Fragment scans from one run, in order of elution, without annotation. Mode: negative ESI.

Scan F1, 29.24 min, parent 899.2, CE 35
(287.0,31%)
(447.0,20%)
(448.3,10%)
(449.0,100%)

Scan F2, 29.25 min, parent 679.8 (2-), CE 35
(655.8,23%)
(656.7,100%)
(657.9,4%)
(1266.3,4%)
(1267.4,5%)
(1268.3,31%)
(1269.3,15%)
(1314.1,5%)

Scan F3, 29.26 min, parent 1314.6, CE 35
(1266.3,32%)
(1267.5,30%)
(1268.3,100%)

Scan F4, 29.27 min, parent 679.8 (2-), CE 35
(655.6,7%)
(656.6,100%)
(657.9,5%)
(1268.3,29%)
(1269.3,16%)
(1313.9,5%)

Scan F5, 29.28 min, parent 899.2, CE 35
(285.1,10%)
(287.0,34%)
(447.0,96%)
(448.1,27%)
(449.0,100%)
(853.1,11%)
(855.3,5%)

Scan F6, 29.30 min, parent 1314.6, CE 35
(1266.3,8%)
(1267.9,33%)
(1268.5,100%)

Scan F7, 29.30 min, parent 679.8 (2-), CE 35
(656.6,100%)
(1268.3,27%)
(1269.3,14%)

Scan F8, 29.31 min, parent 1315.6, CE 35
(1268.3,100%)
(1269.3,8%)

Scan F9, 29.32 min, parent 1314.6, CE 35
(1268.3,100%)

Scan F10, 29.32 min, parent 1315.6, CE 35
(1268.3,100%)
(1269.4,15%)

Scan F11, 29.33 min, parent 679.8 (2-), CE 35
(656.6,100%)
(1268.3,38%)
(1269.3,11%)
(1314.2,4%)

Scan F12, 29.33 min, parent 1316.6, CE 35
(1268.3,100%)
(1269.3,59%)

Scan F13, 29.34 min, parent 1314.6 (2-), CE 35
(1268.3,100%)

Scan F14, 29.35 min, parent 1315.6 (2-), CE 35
(1268.3,100%)
(1269.4,13%)

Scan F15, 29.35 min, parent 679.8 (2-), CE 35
(656.6,100%)
(1268.3,32%)
(1269.3,14%)

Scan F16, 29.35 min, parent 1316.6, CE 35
(1268.3,100%)
(1269.3,57%)
(1270.4,6%)

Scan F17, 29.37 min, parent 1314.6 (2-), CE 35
(1268.2,100%)

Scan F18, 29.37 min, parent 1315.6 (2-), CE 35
(1268.3,100%)
(1269.4,17%)

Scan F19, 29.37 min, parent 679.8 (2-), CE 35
(656.6,100%)
(1268.3,34%)
(1269.3,13%)
(1314.0,4%)

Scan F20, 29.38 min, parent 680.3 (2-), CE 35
(656.5,100%)
(657.2,49%)
(1268.3,39%)
(1269.3,21%)
(1270.4,5%)
(1314.0,5%)

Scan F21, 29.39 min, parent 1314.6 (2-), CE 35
(1268.3,100%)

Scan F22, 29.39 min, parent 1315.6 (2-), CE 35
(1268.3,100%)
(1269.4,18%)

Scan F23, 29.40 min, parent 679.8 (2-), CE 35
(656.7,100%)
(1136.3,5%)
(1268.3,38%)
(1269.3,16%)
(1313.9,5%)

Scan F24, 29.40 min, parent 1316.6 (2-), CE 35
(1268.3,100%)
(1269.3,59%)
(1270.2,6%)

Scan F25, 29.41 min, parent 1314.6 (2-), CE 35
(1268.3,100%)

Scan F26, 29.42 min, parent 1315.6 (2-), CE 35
(1268.3,100%)
(1269.3,14%)

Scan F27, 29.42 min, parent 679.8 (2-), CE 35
(656.6,100%)
(1268.4,33%)
(1269.4,15%)

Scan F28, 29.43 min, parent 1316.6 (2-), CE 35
(1268.3,100%)
(1269.3,66%)
(1270.4,7%)

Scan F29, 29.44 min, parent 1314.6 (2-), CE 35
(1268.4,100%)

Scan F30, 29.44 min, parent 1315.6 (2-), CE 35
(1268.2,100%)
(1269.3,14%)

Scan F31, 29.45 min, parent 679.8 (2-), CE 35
(656.7,100%)
(1268.3,36%)
(1269.3,16%)
(1313.9,5%)

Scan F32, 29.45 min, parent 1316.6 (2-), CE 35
(1268.3,100%)
(1269.3,58%)

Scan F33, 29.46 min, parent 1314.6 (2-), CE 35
(1268.3,100%)

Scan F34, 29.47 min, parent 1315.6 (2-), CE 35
(1268.3,100%)
(1269.3,13%)

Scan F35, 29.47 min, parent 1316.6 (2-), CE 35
(1268.3,100%)
(1269.3,60%)
(1270.3,7%)

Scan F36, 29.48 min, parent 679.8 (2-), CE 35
(656.7,100%)
(1268.3,37%)
(1269.4,17%)

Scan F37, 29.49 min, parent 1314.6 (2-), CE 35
(1268.3,100%)

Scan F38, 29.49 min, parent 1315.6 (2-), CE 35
(1268.3,100%)
(1269.5,14%)

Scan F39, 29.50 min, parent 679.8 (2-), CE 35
(656.6,100%)
(1268.3,32%)
(1269.3,15%)

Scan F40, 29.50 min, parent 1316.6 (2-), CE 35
(1268.3,100%)
(1269.3,58%)
(1270.3,5%)

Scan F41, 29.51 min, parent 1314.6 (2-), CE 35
(1268.3,100%)

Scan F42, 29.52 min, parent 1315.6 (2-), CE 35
(1268.3,100%)
(1269.3,15%)

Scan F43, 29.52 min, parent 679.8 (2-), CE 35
(656.7,100%)
(658.0,4%)
(1268.3,32%)
(1269.4,15%)
(1314.0,5%)

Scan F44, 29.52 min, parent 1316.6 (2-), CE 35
(1268.3,100%)
(1269.3,60%)
(1270.3,6%)

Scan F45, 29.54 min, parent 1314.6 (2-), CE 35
(1268.4,100%)

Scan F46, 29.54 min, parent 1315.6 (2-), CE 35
(1268.3,100%)
(1269.4,15%)

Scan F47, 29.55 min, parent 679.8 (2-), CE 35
(656.6,100%)
(1268.3,32%)
(1269.3,13%)

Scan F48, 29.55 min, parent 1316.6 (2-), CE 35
(1268.3,100%)
(1269.3,58%)

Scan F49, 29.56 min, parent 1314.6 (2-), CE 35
(1268.3,100%)

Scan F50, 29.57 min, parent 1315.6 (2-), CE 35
(1268.3,100%)
(1269.4,12%)

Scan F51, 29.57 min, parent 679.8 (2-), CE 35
(656.6,100%)
(1268.3,30%)
(1269.3,16%)

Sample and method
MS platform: Thermo Scientific LTQ FT
